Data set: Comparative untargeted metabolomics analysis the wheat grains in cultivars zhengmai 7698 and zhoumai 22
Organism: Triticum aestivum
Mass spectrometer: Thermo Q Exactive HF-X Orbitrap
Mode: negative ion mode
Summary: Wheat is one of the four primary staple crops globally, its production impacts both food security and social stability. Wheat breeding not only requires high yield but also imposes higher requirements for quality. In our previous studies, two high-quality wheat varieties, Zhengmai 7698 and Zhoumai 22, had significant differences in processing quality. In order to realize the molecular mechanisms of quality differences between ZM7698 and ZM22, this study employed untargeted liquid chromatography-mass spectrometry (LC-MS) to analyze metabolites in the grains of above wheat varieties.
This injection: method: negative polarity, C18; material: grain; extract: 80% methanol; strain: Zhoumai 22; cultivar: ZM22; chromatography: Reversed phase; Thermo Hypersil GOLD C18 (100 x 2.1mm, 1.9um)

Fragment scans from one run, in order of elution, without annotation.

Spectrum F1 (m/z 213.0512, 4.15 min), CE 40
52.0177:110 111.0189:999 114.0559:123 127.0011:103 144.9914:196 150.9157:227 151.0520:312 156.9513:99 168.9400:133 184.0561:117 213.0516:763

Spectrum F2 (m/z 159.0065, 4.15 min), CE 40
68.9952:45 70.9984:47 71.0131:21 73.0290:36 86.9926:122 92.9955:39 99.0088:28 102.9875:286 111.0087:26 114.9876:83 129.0200:31 130.9826:999

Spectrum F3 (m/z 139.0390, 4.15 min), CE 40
51.6237:614 53.2069:665 53.8637:612 55.4593:582 62.3874:601 62.3907:999 69.9208:743 75.0846:748 97.6479:673 102.1991:570 102.8911:663 111.3313:622

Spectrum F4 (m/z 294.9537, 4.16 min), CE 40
59.0132:999 71.0132:681 89.0240:954 101.0243:670 119.0353:386 130.9841:464 158.9790:604 216.1392:519 227.0555:260

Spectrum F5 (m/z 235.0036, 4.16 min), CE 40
111.0070:325 166.9242:372 216.2669:999 216.9237:522 235.0069:338

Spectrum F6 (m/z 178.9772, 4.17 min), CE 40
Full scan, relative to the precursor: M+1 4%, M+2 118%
59.0126:63 71.0126:52 87.0083:31 89.0241:30 90.9969:401 92.9956:35 122.9593:31 134.9868:999 150.9530:115 161.0468:28 178.9793:336

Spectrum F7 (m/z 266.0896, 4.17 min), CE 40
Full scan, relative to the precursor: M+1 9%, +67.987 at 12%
63.0111:32 108.0204:87 120.8539:36 133.0143:216 150.0413:999 176.0588:95 192.9422:39 215.7892:359 219.8453:268 266.0895:809

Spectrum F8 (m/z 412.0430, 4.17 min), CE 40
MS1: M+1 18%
55.8906:72 206.0027:75 211.9175:103 214.0190:272 214.0443:999 233.9973:158 300.9880:357

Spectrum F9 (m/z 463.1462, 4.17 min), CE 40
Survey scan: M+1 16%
87.9370:310 191.9625:332 213.9961:643 214.0463:999 300.9924:470 318.7291:318

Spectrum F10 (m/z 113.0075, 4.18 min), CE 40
56.0137:774 62.4069:932 67.5600:999 68.9948:880 72.0794:931 73.2289:851 76.5311:848

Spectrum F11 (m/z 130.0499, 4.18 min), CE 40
62.4541:999 63.2565:460 89.4995:438 93.4418:406 111.1976:390

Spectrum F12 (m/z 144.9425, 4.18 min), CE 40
50.7159:865 61.2855:999
